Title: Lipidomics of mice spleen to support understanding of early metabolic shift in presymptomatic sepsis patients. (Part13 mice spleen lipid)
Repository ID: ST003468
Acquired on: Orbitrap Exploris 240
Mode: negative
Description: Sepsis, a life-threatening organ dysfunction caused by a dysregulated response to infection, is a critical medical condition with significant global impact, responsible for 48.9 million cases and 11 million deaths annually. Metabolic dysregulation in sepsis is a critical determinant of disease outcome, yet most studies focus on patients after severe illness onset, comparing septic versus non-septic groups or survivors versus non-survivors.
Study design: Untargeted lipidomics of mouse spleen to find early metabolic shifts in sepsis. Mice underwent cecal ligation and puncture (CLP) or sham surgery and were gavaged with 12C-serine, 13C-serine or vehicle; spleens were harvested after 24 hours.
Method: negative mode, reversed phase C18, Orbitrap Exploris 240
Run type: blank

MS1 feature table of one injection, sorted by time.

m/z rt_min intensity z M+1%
1210.094 14.10 1.2e5 - -
1214.128 14.11 5.4e5 1 107
1180.203 14.11 4.5e5 1 69
1270.070 14.11 4.1e5 1 82
1371.157 14.11 3.5e5 - -
1268.069 14.11 2.3e5 1 123
207.837 14.11 1.6e5 - -
1279.299 14.11 1.5e5 1 79
1260.039 14.11 1.2e5 1 87
1151.197 14.12 8.1e5 1 110
1185.179 14.12 3.2e5 1 111
935.111 14.12 2.7e5 1 83
1240.145 14.12 1.5e5 - -
1379.220 14.12 1.5e5 - -
1278.301 14.12 1.1e5 - -
1229.204 14.13 8.8e5 1 101
1204.099 14.13 5.6e5 1 108
1138.107 14.13 2.6e5 1 100
1225.223 14.13 1.8e5 1 89
439.888 14.13 1.4e5 - -
1480.053 14.13 1.2e5 - -
229.920 14.13 1.1e5 - -
1150.138 14.14 9.3e5 1 56
1148.146 14.14 6.1e5 1 102
1140.108 14.14 4.1e5 1 73
1139.240 14.14 3.8e5 1 112
1209.097 14.14 2.8e5 - -
1343.167 14.14 1.6e5 - -
1183.198 14.14 1.4e5 1 62
259.934 14.14 1.2e5 - -
1348.158 14.14 1.2e5 - -
1371.176 14.15 3.5e5 - -
1346.160 14.15 2.5e5 - -
1373.176 14.15 2.4e5 1 60
1421.177 14.15 1.9e5 1 103
205.840 14.15 1.6e5 - -
420.841 14.15 1.2e5 - -
221.842 14.15 1.0e5 - -
1243.237 14.17 7.9e5 1 76
1241.237 14.17 4.9e5 1 120
1319.256 14.17 4.6e5 1 121
997.076 14.17 3.1e5 - -
1296.144 14.17 2.8e5 1 64
1260.176 14.17 2.3e5 - -
1294.146 14.17 2.1e5 1 101
1262.174 14.17 1.8e5 - -
1384.109 14.17 1.3e5 - -
261.892 14.17 1.3e5 - -
1363.210 14.18 2.8e5 - -
1271.248 14.18 2.5e5 1 45
1285.193 14.18 2.4e5 1 74
1361.208 14.18 1.9e5 1 105
1284.196 14.18 1.8e5 - -
521.083 14.19 6.2e5 1 40
1143.209 14.19 4.4e5 1 93
1424.176 14.19 3.3e5 - -
1305.210 14.19 1.8e5 - -
611.133 14.19 1.6e5 - -
1072.169 14.19 1.4e5 - -
1265.228 14.20 1.1e6 1 98
1101.189 14.20 6.7e5 1 62
1146.094 14.20 6.4e5 1 84
1145.094 14.20 5.0e5 - -
1192.100 14.20 2.3e5 1 112
1013.199 14.20 2.1e5 - -
1073.167 14.20 1.9e5 1 73
1191.101 14.20 1.8e5 - -
1084.150 14.20 1.1e5 - -
1354.191 14.21 1.1e6 1 102
1190.235 14.21 1.1e6 1 106
1400.181 14.21 1.0e6 1 137
1347.323 14.21 9.0e5 1 118
1294.226 14.21 8.0e5 - -
1420.245 14.21 7.0e5 1 121
1100.273 14.21 6.8e5 1 62
1099.272 14.21 5.9e5 - -
790.146 14.21 5.8e5 1 57
951.232 14.21 3.4e5 1 79
1058.245 14.21 3.4e5 - -
1011.129 14.21 3.0e5 - -
595.100 14.21 2.7e5 - -
1010.131 14.21 2.6e5 - -
1418.147 14.21 2.3e5 - -
227.496 14.21 2.1e5 - -
729.177 14.21 2.0e5 - -
803.196 14.21 1.8e5 - -
951.164 14.21 1.5e5 - -
1357.290 14.21 1.4e5 - -
1025.251 14.22 1.1e6 1 83
298.047 14.22 7.6e5 - -
789.144 14.22 7.1e5 - -
1296.223 14.22 5.3e5 1 93
299.044 14.22 4.8e5 - -
1415.148 14.22 4.2e5 1 102
203.074 14.22 4.1e5 - -
1425.184 14.22 3.9e5 1 82
1438.162 14.22 3.8e5 1 85
877.144 14.22 3.7e5 1 68
201.071 14.22 3.6e5 - -
1428.112 14.22 3.3e5 - -
671.100 14.22 3.0e5 - -
389.077 14.22 2.9e5 - -
1334.303 14.22 2.8e5 1 113
593.122 14.22 2.5e5 - -
330.837 14.22 2.4e5 - -
1474.124 14.22 2.4e5 1 101
1435.315 14.22 2.3e5 1 123
294.953 14.22 1.8e5 - -
1378.241 14.22 1.6e5 - -
445.084 14.23 5.4e5 - -
1337.271 14.23 5.3e5 - -
1462.197 14.23 4.9e5 1 50
226.966 14.23 3.5e5 - -
1325.109 14.23 3.3e5 - -
1376.245 14.23 2.6e5 - -
1039.215 14.23 2.1e5 - -
609.557 14.23 2.1e5 - -
650.867 14.23 1.5e5 - -
508.122 14.23 1.5e5 - -
560.886 14.23 1.2e5 - -
463.114 14.23 1.2e5 - -
254.917 14.23 1.2e5 - -
1131.262 14.24 5.5e5 1 79
461.116 14.24 5.4e5 - -
1129.264 14.24 3.9e5 1 106
339.200 14.24 2.5e5 - -
1410.216 14.25 1.1e6 1 132
1244.243 14.25 2.6e5 - -
1242.238 14.25 2.0e5 - -
594.123 14.26 1.2e5 - -
299.002 14.26 1.1e5 - -
685.543 14.27 4.5e5 1 39
756.372 14.27 2.6e5 - -
758.369 14.27 2.5e5 1 36
1325.200 14.27 2.2e5 - -
371.901 14.27 1.7e5 - -
225.897 14.27 1.7e5 - -
1246.241 14.27 1.4e5 - -
596.102 14.27 1.2e5 - -
806.104 14.27 1.2e5 - -
969.192 14.28 3.9e5 - -
1313.194 14.28 3.7e5 - -
1365.208 14.28 3.7e5 - -
1429.115 14.28 3.6e5 1 84
1327.195 14.28 2.8e5 - -
803.105 14.28 2.7e5 1 77
1427.114 14.28 2.6e5 - -
1163.163 14.28 2.2e5 1 48
1340.252 14.28 2.0e5 - -
221.025 14.28 1.7e5 - -
1443.246 14.28 1.6e5 1 140
239.949 14.28 1.3e5 - -
1454.256 14.28 1.3e5 - -
1289.183 14.28 1.3e5 - -
1448.234 14.28 1.2e5 - -
1330.185 14.28 1.2e5 - -
1382.214 14.28 1.2e5 1 77
210.950 14.28 1.1e5 - -
1181.175 14.28 1.1e5 - -
893.155 14.30 6.5e5 1 89
1358.186 14.30 3.8e5 1 41
1143.206 14.30 2.9e5 1 112
1278.210 14.31 9.2e5 1 73
1414.151 14.31 3.8e5 - -
1481.144 14.31 1.3e5 1 135
1290.253 14.31 1.2e5 - -
1257.287 14.32 9.1e5 1 101
1266.177 14.32 7.5e5 1 103
1276.212 14.32 6.8e5 1 96
1258.152 14.32 5.9e5 1 93
1256.150 14.32 3.9e5 1 80
1401.223 14.32 3.1e5 - -
1326.199 14.32 2.1e5 - -
1287.241 14.32 2.0e5 1 112
1185.324 14.32 1.9e5 1 106
1329.192 14.32 1.8e5 - -
1292.258 14.32 1.6e5 - -
1241.237 14.32 1.4e5 - -
1319.258 14.33 1.5e5 1 108
1174.291 14.33 1.4e5 - -
1173.290 14.33 1.1e5 - -
743.604 14.33 1.1e5 - -
1307.274 14.35 1.3e5 1 127
1284.109 14.35 1.3e5 1 64
1421.174 14.37 3.5e5 - -
1372.172 14.37 3.3e5 - -
1347.157 14.37 3.2e5 1 66
1374.171 14.37 1.5e5 - -
1422.175 14.38 4.9e5 1 123
1385.273 14.38 1.2e5 1 101
1344.161 14.39 3.1e5 - -
219.845 14.39 2.0e5 - -
205.840 14.39 1.8e5 - -
261.892 14.39 1.4e5 - -
215.868 14.39 1.4e5 - -
221.842 14.39 1.2e5 - -
1438.210 14.39 1.1e5 - -
1434.044 14.40 2.0e5 1 100
1442.078 14.40 1.9e5 1 131
207.837 14.40 1.8e5 - -
1374.082 14.40 1.2e5 1 89
502.137 14.40 1.0e5 - -
1426.171 14.42 2.7e5 - -
1384.108 14.42 1.8e5 1 78
1436.216 14.42 1.6e5 - -
1324.140 14.42 1.4e5 - -
1316.111 14.42 1.1e5 - -
1345.160 14.43 4.5e5 1 83
1343.161 14.43 2.7e5 - -
1373.170 14.43 2.3e5 - -
1223.225 14.43 2.2e5 - -
310.931 14.44 4.0e5 - -
1225.226 14.44 3.7e5 1 67
1224.228 14.44 2.8e5 - -
1315.203 14.44 1.4e5 - -
1358.280 14.44 1.3e5 - -
259.934 14.44 1.1e5 - -
1116.211 14.45 8.4e5 - -
1175.177 14.45 7.5e5 - -
1484.234 14.45 7.5e5 1 121
1115.212 14.45 7.2e5 - -
1457.203 14.45 5.1e5 1 132
1118.212 14.45 4.6e5 - -
1239.143 14.45 4.0e5 1 48
1494.264 14.45 3.6e5 1 100
1301.244 14.45 3.6e5 1 103
1266.231 14.45 3.6e5 1 102
1445.244 14.45 2.8e5 1 73
1326.196 14.45 2.6e5 - -
894.157 14.45 2.2e5 - -
1343.261 14.45 1.9e5 - -
644.850 14.45 1.7e5 - -
1010.131 14.45 1.6e5 - -
1120.208 14.45 1.4e5 - -
1427.116 14.45 1.4e5 - -
1252.216 14.46 1.1e6 - -
966.194 14.46 9.6e5 1 96
1353.194 14.46 8.6e5 - -
1100.272 14.46 8.6e5 1 106
1099.273 14.46 7.7e5 - -
1340.265 14.46 7.3e5 1 74
1277.099 14.46 6.7e5 1 121
1421.345 14.46 6.4e5 1 127
1174.292 14.46 5.7e5 1 88
743.138 14.46 5.6e5 1 73
1173.289 14.46 4.5e5 - -
1396.572 14.46 4.3e5 1 116
298.047 14.46 4.2e5 - -
1179.177 14.46 4.2e5 - -
875.144 14.46 3.8e5 1 70
1397.523 14.46 3.3e5 - -
1026.252 14.46 3.1e5 1 81
299.044 14.46 2.9e5 - -
1254.215 14.46 2.8e5 - -
1089.126 14.46 2.7e5 1 57
1025.251 14.46 2.5e5 - -
877.216 14.46 2.4e5 1 87
582.880 14.46 2.1e5 - -
205.988 14.46 2.0e5 - -
1325.198 14.46 1.9e5 - -
893.155 14.46 1.7e5 - -
1083.150 14.46 1.6e5 - -
951.233 14.46 1.6e5 1 93
1464.215 14.46 1.6e5 - -
394.891 14.46 1.5e5 - -
349.592 14.46 1.4e5 - -
421.226 14.46 1.3e5 - -
1057.046 14.46 1.2e5 - -
367.906 14.46 1.2e5 - -
610.560 14.46 1.2e5 - -
1191.101 14.46 1.2e5 - -
1203.176 14.46 1.1e5 - -
1463.330 14.47 1.1e6 1 121
965.194 14.47 9.0e5 - -
203.087 14.47 8.2e5 - -
1368.151 14.47 7.8e5 1 101
1480.200 14.47 7.2e5 - -
1396.122 14.47 4.0e5 - -
203.074 14.47 3.6e5 - -
1409.327 14.47 3.4e5 1 100
1408.324 14.47 2.4e5 - -
1443.232 14.47 2.3e5 1 99
1442.188 14.47 2.3e5 - -
201.071 14.47 2.2e5 - -
803.197 14.47 2.1e5 1 68
1482.200 14.47 1.8e5 - -
1283.101 14.47 1.7e5 - -
598.854 14.47 1.6e5 - -
372.901 14.47 1.5e5 - -
1280.279 14.47 1.5e5 - -
730.179 14.47 1.4e5 - -
227.493 14.47 1.3e5 - -
530.867 14.47 1.3e5 - -
356.924 14.47 1.2e5 - -
1195.236 14.47 1.2e5 - -
1381.221 14.47 1.2e5 - -
232.915 14.47 1.2e5 - -
1173.214 14.47 1.1e5 1 80
712.838 14.47 1.1e5 - -
424.911 14.47 1.1e5 - -
1233.256 14.48 9.8e5 1 116
1264.141 14.48 2.8e5 1 89
1011.129 14.48 1.5e5 - -
1404.236 14.48 1.3e5 - -
1474.206 14.49 7.9e5 1 137
1489.228 14.49 5.1e5 1 77
1498.258 14.49 1.9e5 - -
1481.203 14.50 3.2e5 - -
1285.193 14.55 7.6e5 - -
207.837 14.55 1.6e5 - -
1393.146 14.55 1.3e5 1 91
261.892 14.55 1.3e5 - -
1361.208 14.56 6.2e5 1 125
1382.110 14.56 3.3e5 1 129
1444.078 14.56 2.7e5 1 72
1373.082 14.56 2.0e5 1 129
1427.153 14.56 1.9e5 1 76
205.840 14.56 1.4e5 - -
221.842 14.56 1.2e5 - -
215.868 14.56 1.1e5 - -
1372.079 14.56 1.1e5 - -
1312.207 14.57 6.2e5 1 62
1283.194 14.57 4.9e5 1 118
1443.079 14.57 1.9e5 - -
219.845 14.57 1.7e5 - -
1438.207 14.57 1.3e5 - -
225.897 14.57 1.3e5 - -
1442.078 14.57 1.3e5 - -
1286.193 14.58 6.7e5 1 75
1378.244 14.58 1.2e5 - -
1316.207 14.59 1.6e5 1 58
1455.255 14.59 1.3e5 - -
1332.172 14.60 7.3e5 1 85
1340.186 14.60 7.2e5 1 127
1331.306 14.60 6.4e5 1 108
1350.232 14.60 5.5e5 1 119
1116.212 14.60 2.6e5 - -
1360.261 14.60 2.2e5 - -
1118.210 14.60 1.9e5 - -
1427.339 14.60 1.7e5 1 60
1259.343 14.60 1.4e5 1 96
1025.161 14.61 4.1e5 1 100
1330.173 14.61 3.3e5 1 129
1028.160 14.61 2.3e5 - -
1382.302 14.61 1.7e5 1 126
1381.293 14.61 1.2e5 - -
1098.201 14.62 7.9e5 1 98
1225.226 14.62 4.6e5 1 82
1301.244 14.62 3.8e5 1 127
1224.229 14.62 3.7e5 - -
1223.228 14.62 2.8e5 - -
371.901 14.62 1.8e5 - -
748.402 14.62 1.5e5 - -
1102.197 14.63 1.7e5 1 45
1322.142 14.63 1.5e5 1 126
1314.122 14.63 1.3e5 - -
1316.112 14.63 1.1e5 - -
368.889 14.67 1.5e5 - -
1247.308 14.68 2.2e5 1 114
967.193 14.68 2.0e5 - -
1372.155 14.68 1.5e5 - -
1386.285 14.68 1.5e5 - -
1446.240 14.68 1.3e5 - -
240.059 14.69 9.3e5 - -
1173.289 14.69 7.9e5 1 103
241.056 14.69 7.8e5 - -
387.097 14.69 5.0e5 1 27
203.087 14.69 4.9e5 - -
298.047 14.69 3.4e5 - -
1471.120 14.69 3.2e5 2 109
951.235 14.69 2.9e5 1 69
877.214 14.69 2.8e5 1 70
1472.608 14.69 2.7e5 - -
1495.361 14.69 2.3e5 1 130
299.044 14.69 2.3e5 - -
1100.274 14.69 2.1e5 1 79
1254.221 14.69 1.9e5 - -
530.867 14.69 1.4e5 - -
1027.252 14.69 1.3e5 - -
227.494 14.69 1.2e5 - -
789.144 14.69 1.2e5 - -
201.071 14.69 1.1e5 - -
1311.190 14.70 8.1e5 1 64
1482.343 14.70 2.5e5 1 106
1235.149 14.70 2.3e5 - -
1237.147 14.70 2.3e5 - -
203.074 14.70 1.9e5 - -
1099.272 14.70 1.6e5 - -
1344.264 14.70 1.2e5 - -
1147.094 14.70 1.1e5 - -
936.113 14.70 1.1e5 - -
743.139 14.71 1.0e6 - -
745.138 14.71 6.7e5 1 42
1379.230 14.71 1.3e5 - -
594.123 14.71 1.1e5 - -
935.112 14.71 1.1e5 - -
744.139 14.72 8.6e5 - -
1428.120 14.74 1.8e5 - -
1373.247 14.74 1.1e5 - -
1298.170 14.75 4.2e5 1 70
